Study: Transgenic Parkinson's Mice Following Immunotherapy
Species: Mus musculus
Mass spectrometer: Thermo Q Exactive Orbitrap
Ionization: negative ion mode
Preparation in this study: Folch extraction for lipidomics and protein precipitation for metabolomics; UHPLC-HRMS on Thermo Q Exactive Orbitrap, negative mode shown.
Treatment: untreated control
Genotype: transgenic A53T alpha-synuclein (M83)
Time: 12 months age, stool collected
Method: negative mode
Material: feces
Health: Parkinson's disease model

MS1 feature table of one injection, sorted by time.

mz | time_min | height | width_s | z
248.989 | 4.83 | 1.3e4 | 6 | -
378.894 | 4.83 | 1.3e4 | 4 | -
1226.721 | 4.84 | 1.3e4 | 8 | -
521.032 | 4.85 | 1.4e4 | 10 | -
248.936 | 4.85 | 1.9e4 | 6 | -
384.888 | 4.85 | 1.4e4 | 6 | -
352.846 | 4.85 | 1.3e4 | 4 | -
528.872 | 4.86 | 1.5e4 | 17 | -
384.853 | 4.87 | 2.1e4 | 5 | -
856.438 | 4.87 | 1.9e4 | 8 | -
547.868 | 4.89 | 1.3e4 | 7 | -
385.012 | 4.90 | 2.6e4 | 11 | -
212.897 | 4.90 | 1.7e4 | 5 | -
1388.704 | 4.90 | 1.3e4 | 9 | -
625.847 | 4.90 | 1.3e4 | 15 | -
456.847 | 4.91 | 1.3e4 | 17 | -
1112.737 | 4.91 | 1.3e4 | 31 | -
384.866 | 4.93 | 2.1e4 | 7 | -
464.879 | 4.93 | 1.8e4 | 23 | -
452.850 | 4.94 | 5.1e4 | 9 | -
248.923 | 4.94 | 3.6e4 | 2 | -
685.840 | 4.94 | 1.5e4 | 25 | -
1210.745 | 4.95 | 2.1e4 | 18 | -
602.850 | 4.95 | 1.4e4 | 26 | -
212.897 | 4.96 | 1.7e4 | 10 | -
733.825 | 4.97 | 2.5e4 | 4 | -
567.903 | 4.97 | 1.8e4 | 25 | -
696.859 | 4.97 | 1.5e4 | 35 | -
838.789 | 4.97 | 1.3e4 | 10 | -
500.856 | 4.97 | 1.3e4 | 5 | -
384.852 | 4.97 | 1.3e4 | 2 | -
597.847 | 4.98 | 5.3e4 | 4 | -
844.804 | 4.98 | 4.0e4 | 244 | -
248.918 | 4.98 | 3.0e4 | 7 | -
312.836 | 4.98 | 1.8e4 | 4 | -
383.855 | 4.98 | 1.5e4 | 40 | -
980.778 | 4.98 | 3.3e4 | 179 | -
212.903 | 4.98 | 2.6e4 | 17 | -
226.969 | 4.98 | 1.7e4 | 15 | -
393.884 | 4.98 | 1.4e4 | 2 | -
710.825 | 4.98 | 1.3e4 | 3 | -
492.346 | 4.99 | 2.6e4 | 7 | -
248.936 | 5.01 | 1.9e4 | 3 | -
411.894 | 5.01 | 1.5e4 | 7 | -
685.841 | 5.01 | 1.3e4 | 7 | -
796.802 | 5.02 | 1.3e4 | 2 | -
382.333 | 5.03 | 1.5e4 | 5 | -
947.786 | 5.03 | 1.3e4 | 7 | -
522.372 | 5.05 | 1.7e4 | 9 | -
248.931 | 5.05 | 1.5e4 | 9 | -
840.443 | 5.06 | 2.7e4 | 5 | 1
249.013 | 5.06 | 1.7e4 | 5 | -
248.921 | 5.07 | 2.9e4 | 2 | -
249.004 | 5.07 | 2.6e4 | 2 | -
384.860 | 5.07 | 2.4e4 | 2 | -
393.884 | 5.08 | 1.8e4 | 13 | -
551.360 | 5.10 | 1.7e4 | 7 | -
248.986 | 5.10 | 1.5e4 | 7 | -
384.984 | 5.10 | 1.3e4 | 7 | -
494.362 | 5.10 | 1.3e4 | 5 | -
212.883 | 5.11 | 1.9e4 | 10 | -
248.908 | 5.11 | 1.5e4 | 10 | -
835.776 | 5.12 | 1.3e4 | 9 | -
226.969 | 5.12 | 1.9e4 | 17 | -
500.856 | 5.12 | 1.4e4 | 5 | -
561.797 | 5.13 | 1.6e4 | 4 | -
212.903 | 5.14 | 2.9e4 | 15 | -
248.994 | 5.14 | 3.0e4 | 12 | -
249.011 | 5.15 | 1.5e4 | 3 | -
249.013 | 5.16 | 1.6e4 | 4 | -
395.895 | 5.17 | 1.4e4 | 7 | -
411.939 | 5.17 | 1.3e4 | 5 | -
643.852 | 5.18 | 6.2e4 | 45 | -
310.901 | 5.18 | 4.3e4 | 45 | -
248.919 | 5.18 | 3.8e4 | 7 | -
646.857 | 5.18 | 1.3e4 | 3 | -
384.855 | 5.19 | 3.3e4 | 6 | -
212.878 | 5.19 | 1.9e4 | 20 | -
1225.727 | 5.19 | 1.3e4 | 20 | -
248.998 | 5.20 | 4.1e4 | 10 | -
212.941 | 5.20 | 2.1e4 | 4 | -
520.782 | 5.20 | 1.7e4 | 7 | -
920.821 | 5.20 | 1.4e4 | 22 | -
465.842 | 5.21 | 1.3e4 | 40 | -
416.873 | 5.21 | 1.5e4 | 8 | -
248.989 | 5.23 | 1.6e4 | 6 | -
210.884 | 5.24 | 1.5e4 | 90 | -
1262.755 | 5.24 | 1.4e4 | 7 | -
1066.817 | 5.24 | 1.4e4 | 22 | -
549.865 | 5.25 | 1.3e4 | 27 | -
430.333 | 5.26 | 5.6e4 | 6 | 1
607.847 | 5.26 | 1.8e4 | 35 | -
248.994 | 5.27 | 1.7e4 | 6 | -
384.999 | 5.27 | 1.3e4 | 6 | -
317.875 | 5.28 | 1.3e4 | 71 | -
411.855 | 5.29 | 1.3e4 | 10 | -
547.869 | 5.32 | 1.3e4 | 20 | -
281.249 | 5.32 | 1.4e4 | 86 | -
248.926 | 5.34 | 2.7e4 | 5 | -
212.945 | 5.34 | 1.7e4 | 7 | -
249.015 | 5.34 | 1.5e4 | 2 | -
384.857 | 5.36 | 3.3e4 | 9 | -
249.003 | 5.36 | 3.3e4 | 9 | -
248.998 | 5.36 | 2.6e4 | 5 | -
385.021 | 5.36 | 2.4e4 | 4 | -
248.989 | 5.36 | 1.9e4 | 3 | -
521.044 | 5.36 | 1.6e4 | 4 | -
384.991 | 5.36 | 1.5e4 | 3 | -
248.919 | 5.37 | 4.2e4 | 6 | -
1216.761 | 5.37 | 1.7e4 | 35 | -
212.878 | 5.37 | 1.7e4 | 7 | -
697.206 | 5.37 | 2.2e4 | 36 | -
683.844 | 5.37 | 1.7e4 | 54 | -
520.784 | 5.37 | 1.6e4 | 2 | -
248.974 | 5.38 | 6.7e4 | 18 | -
1346.719 | 5.39 | 1.3e4 | 13 | -
947.786 | 5.39 | 1.3e4 | 13 | -
803.826 | 5.39 | 1.5e4 | 92 | -
249.000 | 5.41 | 4.5e4 | 5 | -
385.013 | 5.41 | 3.5e4 | 5 | -
212.942 | 5.41 | 2.1e4 | 3 | -
520.847 | 5.41 | 1.3e4 | 6 | -
400.884 | 5.42 | 1.6e4 | 68 | -
248.907 | 5.42 | 1.6e4 | 3 | -
212.897 | 5.43 | 1.4e4 | 9 | -
226.943 | 5.43 | 1.3e4 | 9 | -
587.828 | 5.44 | 4.0e4 | 118 | -
591.823 | 5.46 | 2.1e4 | 99 | -
384.865 | 5.46 | 2.0e4 | 5 | -
349.849 | 5.46 | 1.4e4 | 35 | -
249.007 | 5.48 | 1.5e4 | 2 | -
528.872 | 5.50 | 2.2e4 | 45 | -
452.850 | 5.52 | 6.4e4 | 45 | -
248.989 | 5.52 | 1.6e4 | 5 | -
502.966 | 5.53 | 3.1e4 | 28 | -
375.925 | 5.54 | 2.4e4 | 45 | -
520.783 | 5.54 | 1.9e4 | 6 | -
212.942 | 5.54 | 1.5e4 | 3 | -
457.846 | 5.54 | 1.3e4 | 71 | -
212.878 | 5.54 | 1.3e4 | 4 | -
672.835 | 5.55 | 2.6e4 | 63 | -
537.391 | 5.55 | 1.9e4 | 7 | -
227.013 | 5.55 | 1.3e4 | 3 | -
531.870 | 5.56 | 3.6e4 | 45 | -
248.995 | 5.56 | 1.7e4 | 6 | -
212.903 | 5.57 | 1.7e4 | 2 | -
756.881 | 5.58 | 1.6e4 | 78 | -
536.388 | 5.59 | 5.4e4 | 8 | -
596.381 | 5.59 | 1.7e4 | 5 | -
942.784 | 5.59 | 1.6e4 | 22 | -
784.846 | 5.59 | 1.6e4 | 17 | -
1092.741 | 5.59 | 1.3e4 | 12 | -
496.176 | 5.61 | 6.2e4 | 6 | -
600.854 | 5.61 | 5.8e4 | 44 | -
806.809 | 5.61 | 4.6e4 | 54 | -
920.821 | 5.61 | 1.4e4 | 5 | -
959.794 | 5.61 | 1.4e4 | 22 | -
976.763 | 5.61 | 1.4e4 | 19 | -
656.812 | 5.61 | 1.3e4 | 19 | -
384.957 | 5.61 | 6.3e4 | 390 | -
736.828 | 5.61 | 2.5e4 | 32 | -
248.857 | 5.61 | 1.3e4 | 12 | -
383.191 | 5.62 | 3.8e4 | 6 | -
248.996 | 5.62 | 3.6e4 | 3 | -
283.264 | 5.62 | 3.4e4 | 5 | -
385.005 | 5.62 | 2.9e4 | 5 | -
632.151 | 5.62 | 2.5e4 | 6 | 1
730.813 | 5.62 | 2.2e4 | 7 | -
428.188 | 5.62 | 1.8e4 | 6 | -
521.020 | 5.62 | 1.8e4 | 5 | -
480.180 | 5.62 | 1.3e4 | 5 | -
497.178 | 5.63 | 1.9e4 | 6 | -
383.855 | 5.63 | 1.3e4 | 21 | -
248.928 | 5.64 | 2.1e4 | 2 | -
384.874 | 5.64 | 1.6e4 | 2 | -
377.274 | 5.64 | 1.4e4 | 71 | -
586.904 | 5.64 | 1.3e4 | 10 | -
726.802 | 5.64 | 2.2e4 | 68 | 1
602.849 | 5.64 | 1.9e4 | 40 | -
298.957 | 5.64 | 1.5e4 | 123 | -
673.859 | 5.64 | 1.4e4 | 4 | -
567.903 | 5.65 | 1.4e4 | 22 | -
212.903 | 5.67 | 2.0e4 | 3 | -
384.866 | 5.68 | 2.9e4 | 3 | -
596.893 | 5.68 | 1.4e4 | 15 | -
939.767 | 5.69 | 1.3e4 | 7 | -
588.825 | 5.70 | 3.6e4 | 63 | -
619.423 | 5.70 | 3.9e4 | 5 | 1
1208.745 | 5.72 | 1.3e4 | 5 | -
248.974 | 5.73 | 6.6e4 | 8 | -
521.020 | 5.75 | 1.4e4 | 3 | -
674.783 | 5.75 | 1.3e4 | 15 | -
212.877 | 5.76 | 1.7e4 | 6 | -
248.917 | 5.77 | 3.5e4 | 9 | -
384.851 | 5.77 | 2.7e4 | 9 | -
249.002 | 5.77 | 3.9e4 | 15 | -
385.019 | 5.77 | 3.0e4 | 6 | -
521.033 | 5.77 | 1.9e4 | 14 | -
520.778 | 5.77 | 1.6e4 | 12 | -
212.944 | 5.77 | 1.4e4 | 16 | -
249.005 | 5.78 | 3.9e4 | 5 | -
521.043 | 5.78 | 2.0e4 | 6 | -
384.984 | 5.78 | 1.4e4 | 22 | -
923.507 | 5.79 | 2.2e4 | 6 | -
248.931 | 5.79 | 1.5e4 | 8 | -
212.939 | 5.79 | 1.3e4 | 6 | -
227.010 | 5.79 | 1.3e4 | 5 | -
248.921 | 5.80 | 4.8e4 | 15 | -
248.986 | 5.80 | 1.5e4 | 30 | -
227.015 | 5.80 | 1.4e4 | 16 | -
520.847 | 5.80 | 1.3e4 | 11 | -
212.903 | 5.81 | 2.0e4 | 15 | -
589.827 | 5.81 | 1.7e4 | 81 | -
248.936 | 5.81 | 1.7e4 | 13 | -
248.926 | 5.82 | 2.7e4 | 7 | -
248.994 | 5.82 | 2.5e4 | 6 | -
212.882 | 5.82 | 2.0e4 | 6 | -
384.999 | 5.82 | 2.0e4 | 7 | -
422.933 | 5.82 | 1.3e4 | 16 | -
385.014 | 5.84 | 2.7e4 | 4 | -
685.841 | 5.87 | 2.0e4 | 53 | -
586.904 | 5.87 | 1.5e4 | 20 | -
637.410 | 5.87 | 3.5e4 | 4 | -
620.836 | 5.88 | 1.7e4 | 6 | -
249.012 | 5.91 | 1.3e4 | 4 | -
589.918 | 5.92 | 3.7e4 | 8 | -
248.999 | 5.93 | 3.3e4 | 8 | -
697.206 | 5.93 | 1.7e4 | 25 | -
662.824 | 5.95 | 1.5e4 | 5 | -
531.870 | 5.96 | 3.2e4 | 18 | -
519.919 | 5.97 | 1.3e4 | 13 | -
803.791 | 5.97 | 1.3e4 | 7 | -
277.821 | 5.98 | 2.9e4 | 63 | -
521.033 | 5.98 | 1.4e4 | 7 | -
573.320 | 5.99 | 2.4e4 | 6 | 1
248.986 | 5.99 | 1.5e4 | 10 | -
384.984 | 5.99 | 1.3e4 | 4 | -
711.839 | 6.00 | 1.4e4 | 7 | -
384.895 | 6.01 | 2.2e4 | 144 | -
520.847 | 6.01 | 1.5e4 | 23 | -
1100.782 | 6.01 | 1.4e4 | 29 | -
387.943 | 6.01 | 1.4e4 | 12 | -
704.959 | 6.01 | 1.4e4 | 3 | -
1360.697 | 6.01 | 1.4e4 | 8 | -
212.882 | 6.02 | 1.6e4 | 21 | -
510.883 | 6.02 | 1.5e4 | 45 | -
942.814 | 6.02 | 1.4e4 | 15 | -
672.994 | 6.03 | 2.0e4 | 84 | -
333.939 | 6.03 | 1.4e4 | 4 | -
569.048 | 6.04 | 1.6e4 | 44 | -
384.999 | 6.04 | 1.5e4 | 6 | -
248.922 | 6.05 | 3.9e4 | 7 | -
248.936 | 6.05 | 1.6e4 | 10 | -
376.069 | 6.06 | 1.3e4 | 11 | -
580.340 | 6.08 | 2.5e4 | 4 | -
521.024 | 6.08 | 1.5e4 | 3 | -
803.791 | 6.08 | 1.3e4 | 7 | -
505.012 | 6.09 | 1.5e4 | 26 | -
249.003 | 6.10 | 3.6e4 | 16 | -
385.018 | 6.10 | 2.8e4 | 10 | -
409.312 | 6.10 | 2.3e4 | 5 | -
226.943 | 6.10 | 1.4e4 | 5 | -
384.865 | 6.14 | 1.4e4 | 6 | -
535.088 | 6.14 | 1.3e4 | 15 | -
579.392 | 6.14 | 1.8e4 | 4 | -
248.994 | 6.14 | 1.6e4 | 2 | -
607.847 | 6.14 | 1.4e4 | 25 | -
620.426 | 6.16 | 2.3e4 | 5 | -
1502.691 | 6.16 | 1.3e4 | 16 | -
248.932 | 6.18 | 1.5e4 | 4 | -
383.855 | 6.18 | 1.5e4 | 3 | -
383.191 | 6.19 | 1.6e4 | 13 | -
326.188 | 6.19 | 1.5e4 | 117 | -
312.173 | 6.19 | 1.6e4 | 161 | -
456.220 | 6.19 | 1.4e4 | 3 | -
249.000 | 6.20 | 4.2e4 | 3 | -
385.012 | 6.20 | 3.1e4 | 3 | -
346.178 | 6.20 | 2.4e4 | 4 | -
248.927 | 6.20 | 2.2e4 | 16 | -
635.411 | 6.20 | 1.3e4 | 14 | -
248.923 | 6.22 | 2.0e4 | 3 | -
392.931 | 6.22 | 1.4e4 | 8 | -
683.016 | 6.22 | 1.3e4 | 21 | -
520.975 | 6.22 | 1.3e4 | 4 | -
671.526 | 6.23 | 2.7e4 | 5 | 1
307.907 | 6.23 | 1.4e4 | 7 | -
248.920 | 6.24 | 4.6e4 | 3 | -
384.857 | 6.24 | 3.7e4 | 4 | -
248.998 | 6.24 | 3.5e4 | 2 | -
1608.711 | 6.24 | 1.7e4 | 29 | -
355.837 | 6.25 | 1.5e4 | 7 | -
368.910 | 6.26 | 1.6e4 | 188 | -
602.813 | 6.26 | 1.3e4 | 7 | -
1210.745 | 6.28 | 1.3e4 | 46 | -
865.504 | 6.29 | 2.1e4 | 7 | 1
461.920 | 6.29 | 1.4e4 | 7 | -
1073.771 | 6.30 | 1.4e4 | 5 | -
528.871 | 6.30 | 1.4e4 | 8 | -
212.882 | 6.32 | 1.7e4 | 8 | -
382.829 | 6.32 | 1.3e4 | 17 | -
988.794 | 6.33 | 1.5e4 | 13 | -
300.068 | 6.33 | 1.5e4 | 2 | -
248.994 | 6.34 | 2.5e4 | 4 | -
384.999 | 6.34 | 1.9e4 | 4 | -
521.010 | 6.34 | 1.3e4 | 4 | -
393.883 | 6.36 | 1.6e4 | 74 | -
866.791 | 6.36 | 1.3e4 | 8 | -
248.923 | 6.37 | 4.2e4 | 5 | -
384.864 | 6.37 | 3.4e4 | 8 | -
736.985 | 6.37 | 1.4e4 | 4 | -
603.076 | 6.38 | 3.9e4 | 31 | -
749.003 | 6.38 | 2.0e4 | 46 | -
376.069 | 6.38 | 1.3e4 | 15 | -
711.048 | 6.38 | 5.9e4 | 47 | -
666.072 | 6.38 | 3.6e4 | 35 | -
703.024 | 6.38 | 2.1e4 | 48 | -
629.044 | 6.38 | 1.7e4 | 37 | -
702.029 | 6.38 | 1.4e4 | 34 | -
676.093 | 6.38 | 1.3e4 | 7 | -
926.811 | 6.38 | 1.3e4 | 8 | -
713.045 | 6.39 | 6.4e4 | 45 | -
559.124 | 6.39 | 1.8e4 | 41 | -
456.220 | 6.39 | 1.3e4 | 8 | -
706.432 | 6.40 | 6.1e4 | 5 | 1
651.052 | 6.40 | 2.7e4 | 32 | -
747.007 | 6.40 | 2.5e4 | 40 | -
662.078 | 6.40 | 1.8e4 | 42 | -
717.040 | 6.40 | 1.8e4 | 43 | -
248.994 | 6.40 | 1.6e4 | 2 | -
945.783 | 6.40 | 1.6e4 | 4 | -
728.996 | 6.40 | 1.3e4 | 5 | -
732.991 | 6.40 | 3.2e4 | 35 | -
631.041 | 6.40 | 2.1e4 | 21 | -
646.858 | 6.40 | 1.9e4 | 36 | -
757.028 | 6.40 | 1.6e4 | 45 | -
605.072 | 6.40 | 1.6e4 | 20 | -
248.932 | 6.40 | 1.4e4 | 7 | -
653.050 | 6.40 | 1.4e4 | 20 | -
685.013 | 6.40 | 1.3e4 | 33 | -
649.055 | 6.41 | 2.8e4 | 36 | -
765.015 | 6.41 | 2.5e4 | 31 | -
745.010 | 6.41 | 2.2e4 | 41 | -
647.057 | 6.41 | 1.7e4 | 39 | -
593.087 | 6.41 | 1.5e4 | 24 | -
533.090 | 6.41 | 1.5e4 | 46 | -
602.850 | 6.41 | 1.3e4 | 16 | -
762.026 | 6.42 | 2.0e4 | 66 | -
712.051 | 6.42 | 1.9e4 | 48 | -
794.984 | 6.42 | 1.9e4 | 53 | -
643.060 | 6.42 | 1.8e4 | 8 | -
667.004 | 6.42 | 1.6e4 | 57 | -
567.053 | 6.42 | 1.5e4 | 58 | -
569.049 | 6.42 | 1.3e4 | 8 | -
667.065 | 6.42 | 6.3e4 | 43 | 1
715.042 | 6.42 | 4.4e4 | 42 | 1
384.859 | 6.42 | 3.1e4 | 3 | -
617.091 | 6.42 | 2.1e4 | 19 | -
689.426 | 6.42 | 1.8e4 | 5 | -
796.980 | 6.42 | 1.7e4 | 53 | -
1076.768 | 6.42 | 1.5e4 | 3 | -
535.088 | 6.42 | 1.4e4 | 13 | -
638.041 | 6.42 | 1.3e4 | 45 | -
254.899 | 6.42 | 1.3e4 | 26 | -
763.019 | 6.43 | 4.6e4 | 42 | -
602.448 | 6.43 | 3.1e4 | 5 | 1
645.057 | 6.43 | 1.8e4 | 16 | -
667.847 | 6.43 | 1.7e4 | 25 | -
520.975 | 6.43 | 1.5e4 | 17 | -
814.809 | 6.43 | 1.4e4 | 7 | -
761.022 | 6.44 | 5.1e4 | 67 | -
759.025 | 6.44 | 4.3e4 | 69 | 1
355.322 | 6.44 | 2.7e4 | 5 | -
734.988 | 6.44 | 2.2e4 | 63 | -
683.016 | 6.44 | 1.4e4 | 10 | -
685.841 | 6.44 | 1.4e4 | 6 | -
792.985 | 6.45 | 1.7e4 | 22 | -
602.813 | 6.45 | 1.5e4 | 2 | -
682.084 | 6.45 | 1.4e4 | 10 | -
690.109 | 6.45 | 1.4e4 | 5 | -
945.785 | 6.46 | 1.4e4 | 3 | -
248.922 | 6.47 | 3.7e4 | 4 | -
248.936 | 6.47 | 1.6e4 | 5 | -
964.807 | 6.47 | 1.6e4 | 25 | -
782.832 | 6.47 | 1.5e4 | 29 | -
384.864 | 6.47 | 2.7e4 | 3 | -
385.019 | 6.47 | 1.9e4 | 3 | -
281.249 | 6.47 | 1.4e4 | 12 | -
1502.691 | 6.47 | 1.3e4 | 10 | -
333.939 | 6.48 | 1.3e4 | 5 | -
226.964 | 6.48 | 1.3e4 | 3 | -
383.855 | 6.49 | 1.5e4 | 9 | -
974.826 | 6.49 | 1.4e4 | 4 | -
248.999 | 6.49 | 3.7e4 | 5 | -
720.447 | 6.49 | 2.7e4 | 5 | -
212.922 | 6.49 | 2.6e4 | 52 | -
942.813 | 6.49 | 1.3e4 | 3 | -
726.801 | 6.50 | 1.3e4 | 8 | -
624.413 | 6.51 | 1.8e4 | 4 | -
579.873 | 6.51 | 1.4e4 | 10 | -
346.891 | 6.51 | 1.3e4 | 19 | -
